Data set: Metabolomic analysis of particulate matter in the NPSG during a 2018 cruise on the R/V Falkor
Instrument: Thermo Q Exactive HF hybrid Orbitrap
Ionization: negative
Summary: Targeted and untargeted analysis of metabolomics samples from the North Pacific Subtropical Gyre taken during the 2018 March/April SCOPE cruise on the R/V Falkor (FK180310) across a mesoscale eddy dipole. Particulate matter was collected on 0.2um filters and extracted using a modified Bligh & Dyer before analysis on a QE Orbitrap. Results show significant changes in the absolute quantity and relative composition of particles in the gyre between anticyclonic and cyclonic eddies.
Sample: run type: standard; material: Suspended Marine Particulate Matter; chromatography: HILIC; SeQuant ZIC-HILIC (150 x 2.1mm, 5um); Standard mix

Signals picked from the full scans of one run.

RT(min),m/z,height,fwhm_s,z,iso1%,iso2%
7.15,136.039,1.4e5,9,-,-,-
7.15,61.004,1.4e5,9,-,-,-
7.15,233.103,1.2e5,20,-,-,-
7.17,126.997,5.2e5,12,-,-,-
7.17,61.027,2.8e5,33,-,-,-
7.17,256.236,1.2e5,26,-,-,-
7.17,273.098,1.0e5,11,-,-,-
7.17,275.114,9.6e4,13,-,-,-
7.18,92.049,7.4e4,8,-,-,-
7.20,60.870,5.4e5,10,-,-,-
7.20,95.024,2.1e5,18,-,-,-
7.20,60.974,1.7e5,18,-,-,-
7.21,82.029,6.0e5,5,-,-,-
7.21,92.024,5.4e5,7,-,-,-
7.21,65.013,4.9e5,9,-,-,-
7.21,118.040,3.9e5,5,-,-,-
7.21,134.035,3.7e5,7,-,-,-
7.21,133.051,2.5e5,4,-,-,-
7.21,61.009,1.7e5,33,-,-,-
7.21,89.023,1.5e5,9,-,-,-
7.21,96.056,1.5e5,14,-,-,-
7.21,108.056,1.5e5,21,-,-,-
7.21,79.956,1.2e5,21,-,-,-
7.21,168.015,1.1e5,20,-,-,-
7.21,136.990,7.6e4,8,-,-,-
7.23,227.340,1.7e5,28,-,-,-
7.24,126.997,3.7e5,5,-,-,-
7.26,61.017,4.7e5,11,-,-,-
7.26,157.997,1.1e5,18,-,-,-
7.26,336.328,1.0e5,9,-,-,-
7.27,194.868,1.5e5,36,-,-,-
7.27,152.970,1.2e5,19,-,-,-
7.27,113.060,1.1e5,9,-,-,-
7.29,60.957,2.9e5,5,-,-,-
7.29,242.078,2.5e5,12,-,-,-
7.29,212.834,1.5e5,40,-,-,-
7.29,173.977,9.3e4,5,-,-,-
7.29,117.091,9.2e4,14,-,-,-
7.30,120.056,4.2e5,5,-,-,-
7.30,157.051,2.6e5,6,-,-,-
7.30,205.867,8.6e4,5,-,-,-
7.32,172.062,1.2e5,4,-,-,-
7.32,198.078,9.7e4,5,-,-,-
7.32,146.024,8.4e4,8,-,-,-
7.32,202.073,8.0e4,5,-,-,-
7.33,273.135,1.4e5,33,-,-,-
7.35,129.018,1.6e5,86,-,-,-
7.35,165.019,1.5e5,36,-,-,-
7.35,293.176,1.1e5,9,-,-,-
7.35,217.108,1.0e5,14,-,-,-
7.35,136.957,8.6e4,10,-,-,-
7.36,60.870,3.7e5,5,-,-,-
7.36,115.039,1.2e5,58,-,-,-
7.38,171.138,1.2e5,41,-,-,-
7.40,61.005,1.5e5,12,-,-,-
7.40,129.091,1.1e5,19,-,-,-
7.40,245.103,1.1e5,46,-,-,-
7.40,391.198,9.2e4,11,-,-,-
7.40,214.081,7.1e4,11,-,-,-
7.41,170.996,8.8e4,23,-,-,-
7.43,65.013,6.1e5,5,-,-,-
7.43,82.040,5.7e5,5,-,-,-
7.43,136.051,5.6e5,5,-,-,-
7.43,82.029,5.2e5,5,-,-,-
7.43,148.051,5.2e5,5,-,-,-
7.43,130.040,4.8e5,4,-,-,-
7.43,123.055,4.8e5,5,-,-,-
7.43,65.997,4.5e5,5,-,-,-
7.43,134.035,4.4e5,5,-,-,-
7.43,163.062,4.3e5,5,-,-,-
7.43,150.066,4.2e5,5,-,-,-
7.43,66.009,3.8e5,4,-,-,-
7.43,171.067,3.7e5,20,-,-,-
7.43,159.066,3.6e5,5,-,-,-
7.43,162.066,3.2e5,5,-,-,-
7.43,111.055,3.2e5,8,-,-,-
7.43,108.019,2.4e5,8,-,-,-
7.43,97.040,2.1e5,5,-,-,-
7.43,134.071,1.9e5,7,-,-,-
7.43,99.019,1.8e5,8,-,-,-
7.43,144.056,1.7e5,14,-,-,-
7.43,114.019,1.5e5,22,-,-,-
7.43,125.035,1.4e5,5,-,-,-
7.43,100.039,1.3e5,9,-,-,-
7.43,137.035,1.1e5,8,-,-,-
7.43,139.016,9.8e4,14,-,-,-
7.44,95.979,3.7e5,107,-,-,-
7.44,122.035,1.8e5,8,-,-,-
7.44,60.979,1.5e5,15,-,-,-
7.46,121.028,1.6e5,16,-,-,-
7.46,201.113,1.5e5,68,-,-,-
7.46,117.091,8.1e4,14,-,-,-
7.47,80.964,2.9e5,19,-,-,-
7.47,142.962,1.0e5,29,-,-,-
7.49,60.869,5.9e5,12,-,-,-
7.49,153.039,2.6e5,11,-,-,-
7.49,157.015,1.2e5,20,-,-,-
7.49,273.098,1.1e5,9,-,-,-
7.50,123.901,5.6e5,112,-,-,-
7.50,61.027,2.7e5,14,-,-,-
